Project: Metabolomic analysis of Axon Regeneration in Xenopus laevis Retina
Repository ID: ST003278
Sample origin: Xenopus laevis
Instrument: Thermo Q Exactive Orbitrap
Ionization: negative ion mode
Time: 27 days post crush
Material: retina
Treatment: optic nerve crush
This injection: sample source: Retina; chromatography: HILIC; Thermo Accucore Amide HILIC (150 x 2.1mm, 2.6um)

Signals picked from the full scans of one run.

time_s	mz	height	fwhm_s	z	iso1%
218	208.8264	2.2e4	8	-	-
218	135.0190	2.1e4	6	-	-
218	264.1356	2.0e4	5	-	-
218	161.8749	2.0e4	5	-	-
218	171.8702	2.0e4	5	-	-
218	238.8582	2.0e4	7	-	-
218	239.7602	2.0e4	6	-	-
218	218.8169	2.0e4	6	-	-
218	174.8642	1.9e4	4	-	-
218	197.8893	1.9e4	18	-	-
218	164.9280	1.8e4	10	-	-
218	203.9468	1.7e4	15	-	-
218	169.8734	1.7e4	8	-	-
218	293.1763	1.6e4	7	-	-
218	87.7084	1.5e4	12	-	-
218	121.0034	1.5e4	21	-	-
218	146.9075	1.5e4	15	-	-
218	157.0593	1.4e4	9	-	-
218	134.8674	1.4e4	9	-	-
218	203.8439	1.3e4	7	-	-
218	316.8014	1.3e4	15	-	-
218	213.8026	1.3e4	9	-	-
218	206.7891	1.2e4	8	-	-
218	245.7927	1.2e4	10	-	-
218	184.8860	1.2e4	7	-	-
218	159.0655	1.2e4	13	-	-
218	197.8011	1.1e4	6	-	-
218	196.9465	1.1e4	8	-	-
218	132.8704	1.1e4	10	-	-
218	181.8370	1.0e4	12	-	-
218	135.0289	1.0e4	10	-	-
218	210.0712	1.0e4	6	-	-
218	117.0196	1.0e4	8	-	-
218	306.7726	9.5e3	13	-	-
218	146.8910	9.2e3	15	-	-
218	211.8056	9.0e3	7	-	-
222	172.1101	3.5e4	5	-	-
222	248.9608	3.5e4	5	-	-
222	172.1051	1.2e4	9	-	-
222	173.1078	1.2e4	9	-	-
222	131.0353	1.1e4	14	-	-
222	172.0996	1.1e4	13	-	-
222	172.0473	9.3e3	9	-	-
223	156.0560	9.8e4	9	-	-
224	84.9500	2.5e5	4	-	-
224	157.8705	1.1e5	5	-	-
224	259.8167	1.1e5	4	-	-
224	166.8326	1.1e5	8	-	-
224	163.8388	8.8e4	9	-	-
224	441.6821	7.0e4	5	-	-
224	439.6850	6.0e4	7	-	-
224	203.7989	5.4e4	5	-	-
224	443.6791	4.5e4	7	-	-
224	84.0079	4.0e4	4	-	-
224	102.9557	3.9e4	4	-	-
224	159.8445	3.5e4	8	-	-
224	221.8523	3.3e4	8	-	-
224	172.1475	3.2e4	8	-	-
224	140.9853	3.0e4	4	-	-
224	172.0264	2.8e4	6	-	-
224	182.0221	2.8e4	4	-	-
224	437.6879	2.5e4	6	-	-
224	158.9779	2.2e4	7	-	-
224	222.0803	2.2e4	3	-	-
224	87.0076	2.0e4	4	-	-
224	108.9009	1.8e4	7	-	-
224	248.8871	1.4e4	16	-	-
224	94.9240	1.4e4	7	-	-
224	115.0027	1.2e4	8	-	-
224	257.0468	1.2e4	17	-	-
224	130.9562	1.1e4	10	-	-
224	159.8662	1.0e4	6	-	-
224	137.0235	9.9e3	9	-	-
224	898.3382	9.8e3	4	-	-
228	187.8604	2.1e5	5	-	-
230	84.9499	2.3e5	6	-	-
230	172.0911	2.0e5	7	-	-
230	172.0831	1.7e5	6	-	-
230	381.1604	1.3e5	6	-	-
230	174.0940	1.3e5	7	-	-
230	156.0558	1.2e5	4	-	-
230	246.1248	1.1e5	6	-	-
230	441.6815	1.0e5	5	-	-
230	391.1893	1.0e5	6	1	21
230	148.0065	9.8e4	6	-	-
230	260.1406	9.7e4	6	-	-
230	84.0078	9.0e4	5	-	-
230	172.0820	8.8e4	7	-	-
230	157.8703	8.8e4	5	-	-
230	443.6785	6.6e4	5	-	-
230	159.8686	6.4e4	5	-	-
230	201.1222	6.1e4	7	-	-
230	467.7156	4.4e4	5	-	-
230	307.9608	3.9e4	6	-	-
230	222.0801	3.2e4	6	-	-
230	87.7111	2.9e4	5	-	-
230	199.8095	2.4e4	5	-	-
230	110.9988	2.3e4	5	-	-
230	197.8013	2.3e4	6	-	-
230	218.8169	2.2e4	6	-	-
